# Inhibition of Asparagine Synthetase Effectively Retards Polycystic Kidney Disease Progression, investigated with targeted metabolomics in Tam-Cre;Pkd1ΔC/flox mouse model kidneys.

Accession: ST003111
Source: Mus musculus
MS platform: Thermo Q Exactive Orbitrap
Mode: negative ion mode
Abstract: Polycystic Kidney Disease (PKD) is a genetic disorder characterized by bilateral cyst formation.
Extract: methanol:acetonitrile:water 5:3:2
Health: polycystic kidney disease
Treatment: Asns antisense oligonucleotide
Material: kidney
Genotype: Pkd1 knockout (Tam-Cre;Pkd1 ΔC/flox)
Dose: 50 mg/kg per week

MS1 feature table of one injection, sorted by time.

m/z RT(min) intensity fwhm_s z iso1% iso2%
874.597 2.04 8.5e4 11 - - -
243.124 2.04 5.9e4 9 - - -
255.079 2.05 1.9e5 1 - - -
365.236 2.05 1.1e5 1 - - -
777.576 2.05 5.7e4 5 - - -
387.287 2.05 2.5e5 1 - - -
786.529 2.05 2.4e5 12 - - -
227.202 2.05 1.1e5 9 - - -
876.576 2.05 7.5e4 9 - - -
257.076 2.05 7.4e4 1 - - -
315.181 2.05 5.5e4 7 - - -
229.181 2.06 2.6e5 2 - - -
215.051 2.06 2.6e5 2 - - -
215.165 2.06 2.5e5 2 - - -
437.267 2.06 1.6e5 2 - - -
379.234 2.06 1.5e5 2 - - -
636.388 2.06 1.3e5 3 - - -
476.272 2.06 1.1e5 1 - - -
239.165 2.06 1.1e5 2 - - -
97.328 2.06 1.0e5 4 - - -
229.145 2.06 9.0e4 4 - - -
319.177 2.06 6.0e4 4 - - -
361.187 2.06 5.7e4 4 - - -
809.517 2.06 1.1e5 11 - - -
537.331 2.06 1.1e5 1 - - -
409.262 2.06 1.1e5 1 - - -
160.038 2.06 7.8e4 11 - - -
430.263 2.06 5.3e5 1 - - -
557.321 2.06 1.6e5 2 - - -
103.004 2.06 7.6e4 3 - - -
480.310 2.07 6.4e5 2 1 31 -
612.261 2.07 4.3e5 2 1 38 -
530.302 2.07 3.8e5 3 1 39 36
299.186 2.07 3.4e5 2 - - -
419.151 2.07 2.8e5 21 - - -
760.569 2.07 2.0e5 12 - - -
636.350 2.07 1.3e5 2 - - -
638.440 2.07 1.2e5 1 - - -
449.312 2.07 1.1e5 3 - - -
375.309 2.07 1.1e5 4 - - -
138.588 2.07 8.6e4 1 - - -
315.218 2.07 8.6e4 2 - - -
165.019 2.07 6.3e4 3 - - -
378.301 2.07 5.9e4 3 - - -
293.176 2.07 5.2e5 2 1 18 -
473.403 2.07 3.7e5 2 1 31 -
271.192 2.07 3.4e5 2 - - -
211.127 2.07 2.0e5 9 - - -
237.150 2.07 1.6e5 2 - - -
193.087 2.07 1.6e5 2 - - -
419.229 2.07 7.0e4 4 - - -
182.955 2.07 6.7e4 5 - - -
281.176 2.07 6.7e4 2 - - -
226.181 2.08 1.6e5 1 - - -
166.051 2.08 1.0e5 2 - - -
598.372 2.08 9.4e4 2 - - -
185.155 2.08 8.3e4 13 - - -
584.358 2.08 8.3e4 2 - - -
833.516 2.08 6.8e4 2 - - -
585.328 2.08 2.2e5 2 - - -
357.228 2.08 2.1e5 2 - - -
508.341 2.08 1.7e5 3 - - -
286.203 2.08 1.6e5 1 - - -
305.176 2.08 1.4e5 2 - - -
315.254 2.08 1.0e5 2 - - -
93.824 2.08 5.9e4 6 - - -
708.446 2.08 5.7e4 4 - - -
333.156 2.08 5.6e4 2 - - -
329.160 2.08 5.6e4 2 - - -
355.249 2.08 5.5e4 1 - - -
796.512 2.08 5.4e4 2 - - -
224.028 2.09 4.0e5 1 - - -
640.292 2.09 2.4e5 4 1 48 -
341.270 2.09 2.2e5 1 - - -
426.187 2.09 1.7e5 5 - - -
405.268 2.09 1.6e5 8 - - -
90.059 2.09 7.5e4 11 - - -
283.191 2.09 2.5e5 2 - - -
421.263 2.09 1.5e5 12 - - -
358.242 2.09 1.4e5 1 - - -
463.289 2.09 1.2e5 2 - - -
180.957 2.09 8.6e4 14 - - -
269.139 2.09 6.8e4 4 - - -
898.560 2.09 6.2e4 9 - - -
299.150 2.09 5.5e4 6 - - -
193.123 2.10 3.6e5 1 - - -
311.117 2.10 2.5e5 12 - - -
558.334 2.10 2.4e5 4 1 37 35
346.177 2.10 1.8e5 1 - - -
163.040 2.10 1.2e5 1 - - -
585.352 2.10 8.8e4 4 - - -
436.283 2.10 7.7e4 6 - - -
335.223 2.10 7.0e4 2 - - -
715.511 2.10 5.4e4 5 - - -
259.137 2.10 4.4e5 1 1 10 -
724.520 2.10 6.9e4 4 - - -
286.211 2.10 6.7e4 2 - - -
371.226 2.10 6.3e4 2 - - -
359.244 2.10 5.9e4 2 - - -
638.368 2.10 1.7e5 3 1 38 -
